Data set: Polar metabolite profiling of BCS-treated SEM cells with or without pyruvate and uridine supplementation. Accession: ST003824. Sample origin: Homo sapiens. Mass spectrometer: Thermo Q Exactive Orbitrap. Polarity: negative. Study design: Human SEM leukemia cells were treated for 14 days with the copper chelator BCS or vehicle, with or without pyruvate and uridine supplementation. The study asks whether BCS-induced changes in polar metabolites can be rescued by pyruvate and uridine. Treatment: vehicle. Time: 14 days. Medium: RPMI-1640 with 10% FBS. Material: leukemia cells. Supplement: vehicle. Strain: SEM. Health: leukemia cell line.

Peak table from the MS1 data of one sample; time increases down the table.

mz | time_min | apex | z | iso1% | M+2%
257.981 | 0.12 | 6.8e4 | - | - | -
166.054 | 0.15 | 4.8e5 | - | - | -
129.019 | 0.22 | 3.0e5 | - | - | -
129.019 | 0.36 | 3.0e5 | - | - | -
75.009 | 0.41 | 1.3e6 | - | - | -
166.054 | 0.41 | 4.5e5 | - | - | -
93.019 | 0.53 | 6.9e4 | - | - | -
75.009 | 0.62 | 1.2e6 | - | - | -
166.054 | 0.72 | 4.6e5 | - | - | -
116.928 | 0.76 | 2.6e5 | - | - | -
272.883 | 0.98 | 1.6e5 | - | - | -
194.906 | 1.00 | 3.9e5 | - | - | -
166.054 | 1.18 | 4.8e5 | - | - | -
129.019 | 1.18 | 3.3e5 | 1 | 7 | -
80.965 | 1.21 | 2.9e5 | - | - | -
75.009 | 1.42 | 1.0e6 | - | - | -
166.054 | 1.42 | 4.7e5 | - | - | -
166.054 | 1.49 | 5.0e5 | - | - | -
775.555 | 1.70 | 4.6e5 | 1 | 56 | -
865.508 | 1.70 | 3.3e5 | 1 | 57 | -
819.522 | 1.70 | 3.1e5 | - | - | -
773.538 | 1.70 | 2.3e5 | - | - | -
867.522 | 1.70 | 2.2e5 | - | - | -
821.536 | 1.70 | 1.5e5 | - | - | -
647.249 | 1.70 | 1.3e5 | 1 | 28 | -
869.537 | 1.70 | 1.0e5 | - | - | -
314.132 | 1.70 | 7.3e4 | - | - | -
675.283 | 1.70 | 6.8e4 | 1 | 33 | -
484.305 | 1.72 | 1.0e6 | 1 | 28 | 5
534.302 | 1.72 | 2.8e5 | 1 | 31 | -
465.304 | 1.72 | 1.7e5 | 1 | 35 | -
594.379 | 1.72 | 1.1e5 | - | - | -
595.387 | 1.72 | 7.7e4 | 2 | 70 | -
834.532 | 1.73 | 9.8e5 | - | - | -
747.520 | 1.73 | 9.7e5 | - | - | -
619.219 | 1.73 | 1.2e5 | 1 | 31 | -
745.505 | 1.73 | 9.5e4 | - | - | -
784.518 | 1.73 | 9.2e4 | - | - | -
581.372 | 1.73 | 6.3e4 | 2 | 82 | -
473.282 | 1.74 | 1.9e5 | - | - | -
668.283 | 1.74 | 9.0e4 | - | - | -
462.257 | 1.74 | 7.1e4 | - | - | -
883.540 | 1.75 | 1.4e6 | 1 | 54 | -
786.534 | 1.75 | 1.0e6 | 1 | 42 | -
836.550 | 1.75 | 1.0e6 | 1 | 46 | -
760.518 | 1.75 | 8.8e5 | 1 | 45 | -
835.536 | 1.75 | 8.5e5 | - | - | -
810.533 | 1.75 | 7.8e5 | 1 | 59 | -
863.571 | 1.75 | 7.6e5 | 1 | 60 | -
838.566 | 1.75 | 7.5e5 | 1 | 51 | 23
812.548 | 1.75 | 6.6e5 | 1 | 39 | 30
626.273 | 1.75 | 6.3e5 | - | - | -
861.556 | 1.75 | 6.0e5 | - | - | -
434.309 | 1.75 | 4.6e5 | 1 | 25 | -
393.769 | 1.75 | 4.3e5 | 2 | 48 | -
328.286 | 1.75 | 3.8e5 | - | - | -
911.569 | 1.75 | 3.6e5 | - | - | -
98.398 | 1.75 | 3.3e5 | - | - | -
282.280 | 1.75 | 3.3e5 | - | - | -
774.538 | 1.75 | 2.7e5 | - | - | -
87.619 | 1.75 | 2.5e5 | - | - | -
456.274 | 1.75 | 1.9e5 | 1 | 25 | -
516.288 | 1.75 | 1.0e5 | - | - | -
183.011 | 1.77 | 8.5e5 | - | - | -
764.528 | 1.77 | 7.5e5 | 1 | 56 | -
749.193 | 1.77 | 6.9e5 | - | - | -
748.531 | 1.77 | 6.6e5 | - | - | -
265.148 | 1.77 | 5.4e5 | - | - | -
438.991 | 1.77 | 4.9e5 | - | - | -
298.943 | 1.77 | 1.9e5 | - | - | -
778.580 | 1.77 | 1.6e5 | - | - | -
488.255 | 1.77 | 1.5e5 | - | - | -
697.295 | 1.77 | 9.9e4 | - | - | -
312.291 | 1.79 | 1.3e6 | 1 | 27 | -
257.239 | 1.79 | 1.5e5 | - | - | -
735.175 | 1.80 | 1.3e6 | 1 | 38 | -
750.550 | 1.80 | 1.0e6 | 1 | 66 | -
742.542 | 1.80 | 8.7e5 | - | - | -
721.160 | 1.80 | 7.8e5 | - | - | -
722.516 | 1.80 | 7.6e5 | 1 | 43 | -
281.248 | 1.80 | 7.1e5 | - | - | -
269.248 | 1.80 | 3.5e5 | - | - | -
323.168 | 1.80 | 3.5e5 | - | - | -
325.148 | 1.80 | 3.3e5 | - | - | -
536.503 | 1.80 | 2.7e5 | - | - | -
328.184 | 1.80 | 1.8e5 | - | - | -
309.153 | 1.82 | 4.8e5 | - | - | -
447.135 | 1.82 | 8.4e5 | 1 | 30 | -
152.985 | 1.82 | 7.5e5 | - | - | -
382.998 | 1.82 | 7.1e5 | - | - | -
94.114 | 1.82 | 6.9e5 | - | - | -
744.557 | 1.82 | 6.0e5 | - | - | -
394.006 | 1.82 | 3.2e5 | - | - | -
716.526 | 1.82 | 2.7e5 | - | - | -
94.225 | 1.82 | 2.5e5 | - | - | -
506.978 | 1.82 | 2.4e5 | - | - | -
485.990 | 1.82 | 2.1e5 | - | - | -
391.024 | 1.84 | 1.3e6 | - | - | -
275.979 | 1.84 | 1.2e6 | - | - | -
259.984 | 1.84 | 8.4e5 | - | - | -
305.019 | 1.84 | 7.6e5 | - | - | -
257.989 | 1.84 | 6.2e5 | - | - | -
420.033 | 1.84 | 5.4e5 | - | - | -
241.217 | 1.84 | 5.0e5 | - | - | -
337.012 | 1.84 | 4.3e5 | - | - | -
225.010 | 1.84 | 4.1e5 | - | - | -
327.163 | 1.84 | 2.2e5 | - | - | -
289.980 | 1.84 | 1.9e5 | - | - | -
846.593 | 1.85 | 1.3e6 | 1 | 51 | -
227.201 | 1.85 | 1.0e6 | - | - | -
821.578 | 1.85 | 9.9e5 | 1 | 49 | -
151.981 | 1.85 | 7.1e5 | - | - | -
94.753 | 1.85 | 6.8e5 | - | - | -
105.751 | 1.85 | 6.0e5 | - | - | -
168.966 | 1.85 | 5.9e5 | - | - | -
366.982 | 1.85 | 5.7e5 | - | - | -
868.576 | 1.85 | 5.1e5 | 1 | 67 | -
108.003 | 1.85 | 3.7e5 | - | - | -
844.575 | 1.85 | 3.7e5 | - | - | -
363.978 | 1.85 | 3.7e5 | - | - | -
295.137 | 1.85 | 3.2e5 | - | - | -
150.014 | 1.85 | 2.6e5 | - | - | -
229.986 | 1.85 | 2.6e5 | - | - | -
106.995 | 1.85 | 2.5e5 | - | - | -
289.023 | 1.85 | 2.3e5 | - | - | -
316.011 | 1.85 | 2.3e5 | - | - | -
486.940 | 1.85 | 2.3e5 | - | - | -
341.180 | 1.85 | 2.2e5 | - | - | -
341.060 | 1.85 | 2.1e5 | - | - | -
288.015 | 1.85 | 2.0e5 | - | - | -
94.995 | 1.85 | 1.7e5 | - | - | -
318.998 | 1.87 | 4.8e5 | - | - | -
239.129 | 1.87 | 3.0e5 | - | - | -
277.144 | 1.87 | 2.0e5 | - | - | -
224.002 | 1.87 | 1.4e6 | - | - | -
798.252 | 1.87 | 9.8e5 | 1 | 62 | -
212.002 | 1.87 | 8.6e5 | - | - | -
365.990 | 1.87 | 8.1e5 | - | - | -
185.969 | 1.87 | 7.8e5 | - | - | -
378.974 | 1.87 | 7.6e5 | - | - | -
870.592 | 1.87 | 7.1e5 | - | - | -
849.612 | 1.87 | 6.0e5 | - | - | -
122.991 | 1.87 | 5.7e5 | - | - | -
290.990 | 1.87 | 5.6e5 | - | - | -
123.999 | 1.87 | 5.3e5 | - | - | -
379.196 | 1.87 | 5.1e5 | - | - | -
842.561 | 1.87 | 4.7e5 | - | - | -
179.017 | 1.87 | 4.5e5 | - | - | -
378.806 | 1.87 | 4.1e5 | - | - | -
832.987 | 1.87 | 3.7e5 | - | - | -
279.160 | 1.87 | 3.0e5 | - | - | -
745.560 | 1.87 | 2.9e5 | - | - | -
336.327 | 1.87 | 2.9e5 | - | - | -
878.977 | 1.87 | 2.6e5 | - | - | -
894.588 | 1.87 | 2.6e5 | - | - | -
223.028 | 1.87 | 2.6e5 | - | - | -
338.106 | 1.87 | 2.5e5 | - | - | -
388.061 | 1.87 | 2.4e5 | - | - | -
269.212 | 1.87 | 2.3e5 | - | - | -
227.997 | 1.87 | 2.3e5 | - | - | -
154.962 | 1.87 | 2.2e5 | - | - | -
350.015 | 1.89 | 6.2e5 | - | - | -
310.174 | 1.89 | 3.5e5 | - | - | -
248.080 | 1.89 | 2.0e5 | - | - | -
792.543 | 1.90 | 9.1e5 | 1 | 64 | 29
818.558 | 1.90 | 7.0e5 | 1 | 61 | -
485.991 | 1.90 | 2.4e5 | - | - | -
223.134 | 1.90 | 1.7e5 | - | - | -
386.074 | 1.91 | 1.6e5 | - | - | -
199.170 | 1.92 | 1.3e6 | 1 | 16 | -
393.022 | 1.92 | 6.6e5 | 1 | 33 | -
352.980 | 1.92 | 5.4e5 | - | - | -
239.059 | 1.92 | 4.5e5 | - | - | -
458.970 | 1.92 | 4.3e5 | - | - | -
193.008 | 1.92 | 4.2e5 | - | - | -
213.186 | 1.92 | 3.3e5 | - | - | -
277.181 | 1.92 | 2.2e5 | - | - | -
227.165 | 1.92 | 1.6e5 | - | - | -
225.149 | 1.92 | 1.6e5 | - | - | -
253.217 | 1.92 | 1.2e5 | - | - | -
299.259 | 1.92 | 7.9e4 | - | - | -
236.105 | 1.92 | 7.7e4 | - | - | -
583.931 | 1.92 | 7.4e4 | - | - | -
271.228 | 1.94 | 2.4e5 | - | - | -
456.972 | 1.94 | 1.3e6 | - | - | -
763.566 | 1.94 | 1.3e6 | 1 | 49 | 16
349.977 | 1.94 | 9.7e5 | - | - | -
251.483 | 1.94 | 5.4e5 | - | - | -
269.139 | 1.94 | 5.2e5 | - | - | -
233.155 | 1.94 | 4.7e5 | - | - | -
551.957 | 1.94 | 3.9e5 | 1 | 24 | -
871.595 | 1.94 | 3.9e5 | - | - | -
354.101 | 1.94 | 3.7e5 | - | - | -
332.974 | 1.94 | 3.1e5 | - | - | -
528.272 | 1.94 | 2.5e5 | - | - | -
843.565 | 1.94 | 1.9e5 | - | - | -
505.970 | 1.94 | 1.8e5 | - | - | -
422.012 | 1.94 | 1.7e5 | - | - | -
307.155 | 1.94 | 1.6e5 | - | - | -
575.995 | 1.94 | 1.6e5 | - | - | -
